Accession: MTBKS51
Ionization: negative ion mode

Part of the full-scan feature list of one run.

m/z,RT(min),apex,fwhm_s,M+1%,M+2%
523.332,16.53,6.9e1,4,-,-
451.312,16.58,7.8e2,4,36,6
199.851,16.58,6.9e1,5,-,-
713.467,16.61,4.6e1,10,-,-
901.659,16.64,5.0e1,17,-,-
199.849,16.68,5.5e1,5,-,-
572.424,16.71,4.1e1,4,-,-
199.851,16.74,5.4e1,4,-,-
117.921,16.78,5.1e1,4,-,-
117.922,16.81,5.0e1,6,-,-
101.931,16.84,4.8e1,11,-,-
112.983,16.85,1.3e2,98,-,-
117.926,16.87,4.3e1,4,-,-
234.814,16.89,4.8e1,8,-,-
437.334,16.90,4.5e2,4,32,-
117.922,16.91,5.0e1,8,-,-
791.490,16.98,4.6e1,2,-,-
234.818,17.00,4.3e1,5,-,-
495.336,17.02,1.0e2,4,-,-
437.333,17.02,7.2e1,5,-,-
406.261,17.03,4.6e1,5,-,-
115.914,17.04,4.8e2,172,-,-
101.930,17.04,5.9e1,55,-,-
465.324,17.05,1.5e3,4,36,8
199.847,17.06,1.0e2,32,-,-
200.854,17.07,1.3e2,66,-,-
117.922,17.07,5.8e1,33,-,-
236.814,17.07,4.2e1,9,-,-
479.309,17.08,2.0e2,3,35,-
234.817,17.08,7.6e1,20,-,-
697.504,17.10,6.2e1,7,-,-
218.823,17.11,6.1e1,11,-,-
437.331,17.12,4.3e1,3,-,-
481.323,17.15,4.0e2,6,32,-
451.345,17.19,5.6e2,4,-,-
218.822,17.19,5.2e1,11,-,-
453.358,17.19,4.6e1,4,-,-
113.924,17.21,5.5e1,64,-,-
669.513,17.24,1.8e2,5,50,15
669.507,17.25,1.7e2,7,-,-
479.342,17.25,1.2e2,3,-,-
465.323,17.32,6.2e1,6,-,-
699.490,17.34,5.3e1,9,59,-
681.510,17.37,4.5e1,13,-,-
697.513,17.38,5.7e1,6,-,-
136.890,17.39,1.3e2,53,-,-
697.500,17.39,6.4e1,9,56,-
699.477,17.41,4.5e1,4,-,-
467.315,17.42,7.4e1,4,-,-
465.328,17.42,6.3e1,2,-,-
134.891,17.45,2.9e2,50,18,-
144.922,17.47,6.0e1,47,-,-
667.499,17.48,4.5e1,9,42,-
481.321,17.50,4.5e1,6,-,-
218.822,17.51,5.5e1,9,-,-
465.353,17.52,1.3e2,4,-,-
695.537,17.56,4.7e1,3,-,-
135.894,17.56,4.6e1,5,-,-
199.848,17.56,8.2e1,10,-,-
669.477,17.58,1.2e2,6,-,-
125.899,17.60,5.8e1,6,-,-
123.901,17.61,7.2e1,4,-,-
132.867,17.61,5.9e1,8,-,-
113.927,17.61,4.3e1,5,-,-
485.274,17.61,4.2e1,16,-,-
406.264,17.61,6.1e1,14,-,-
405.262,17.64,2.1e2,51,-,-
465.333,17.64,5.7e1,13,-,-
117.924,17.66,5.3e1,3,-,-
805.615,17.66,4.2e1,14,-,-
697.472,17.71,2.3e2,4,55,22
117.923,17.74,5.3e1,7,-,-
199.846,17.76,6.4e1,6,-,-
123.902,17.79,4.8e1,10,-,-
100.912,17.82,4.7e2,2,-,-
102.908,17.82,4.3e2,2,-,-
104.907,17.82,3.1e2,2,-,-
114.937,17.82,2.8e2,2,-,-
815.491,17.82,2.7e2,2,-,-
148.897,17.82,2.7e2,2,-,-
157.929,17.82,1.2e2,2,-,-
180.859,17.83,6.5e2,2,-,-
182.858,17.83,4.4e2,2,-,-
136.868,17.83,4.3e2,2,-,-
134.872,17.83,3.6e2,2,-,-
138.867,17.83,3.5e2,2,-,-
324.758,17.83,1.9e2,2,-,-
140.865,17.83,1.3e2,2,-,-
817.500,17.83,9.2e1,3,-,-
168.833,17.83,4.2e2,3,-,-
115.918,17.84,1.0e2,2,-,-
170.831,17.85,3.2e2,5,-,-
117.928,17.85,4.8e1,5,-,-
127.869,17.86,1.3e2,7,-,-
208.824,17.86,5.1e1,4,-,-
190.827,17.86,4.8e1,4,-,-
177.843,17.86,4.7e1,3,-,-
116.925,17.87,2.2e2,6,-,-
163.842,17.87,5.7e1,7,-,-
201.799,17.88,3.0e2,2,-,-
134.891,17.88,1.9e2,3,-,-
193.814,17.88,1.4e2,2,-,-
158.845,17.88,1.3e2,3,-,-
241.793,17.88,1.3e2,3,-,-
198.807,17.88,7.1e1,3,-,-
161.845,17.88,5.1e1,5,-,-
160.835,17.89,7.3e2,4,-,-
267.739,17.89,5.9e1,3,-,-
314.731,17.89,5.7e1,4,-,-
176.833,17.89,7.8e1,4,-,-
206.825,17.89,6.8e1,6,-,-
279.757,17.89,5.3e1,4,-,-
126.879,17.90,9.0e1,7,-,-
141.865,17.90,6.6e1,5,-,-
125.872,17.91,1.8e2,7,-,-
128.878,17.91,5.9e1,8,-,-
170.872,17.92,4.4e1,5,-,-
208.833,17.92,4.1e1,4,-,-
207.829,17.93,6.4e1,9,-,-
172.864,17.93,4.7e1,4,-,-
137.004,17.94,4.3e1,6,-,-
136.870,17.94,4.1e1,6,-,-
173.868,17.95,9.3e1,10,-,-
180.896,17.95,8.5e1,8,-,-
560.673,17.95,4.9e1,4,-,-
134.871,17.95,4.3e1,5,-,-
262.858,17.96,9.2e1,4,-,-
136.909,17.96,7.0e1,7,-,-
263.862,17.98,1.2e2,5,-,-
145.931,17.98,5.1e1,7,-,-
352.846,17.99,7.0e1,9,-,-
297.823,17.99,6.9e1,9,-,-
562.679,17.99,4.1e1,5,-,-
190.925,18.00,1.4e2,18,-,-
146.936,18.00,1.3e2,15,-,-
174.874,18.00,5.7e1,19,-,-
379.775,18.00,4.2e1,13,-,-
217.861,18.00,9.1e1,7,-,-
218.865,18.00,7.7e1,10,-,-
453.778,18.00,6.7e1,13,-,-
469.776,18.00,6.1e1,9,-,-
262.853,18.01,9.9e1,14,-,-
671.623,18.01,4.5e1,6,-,-
102.947,18.02,1.5e2,20,-,-
307.850,18.02,1.2e2,14,-,-
263.864,18.02,1.0e2,3,-,-
145.928,18.02,5.0e1,14,-,-
424.776,18.02,4.2e1,5,-,-
420.778,18.03,4.4e1,11,-,-
217.858,18.05,9.4e1,9,-,-
570.704,18.06,8.3e1,12,-,-
137.007,18.10,5.1e1,20,-,-
615.690,18.10,4.3e1,5,-,-
262.856,18.26,4.4e1,3,-,-
307.847,18.31,4.3e1,14,-,-
137.007,18.38,5.7e1,13,-,-
137.005,18.47,5.1e1,6,-,-
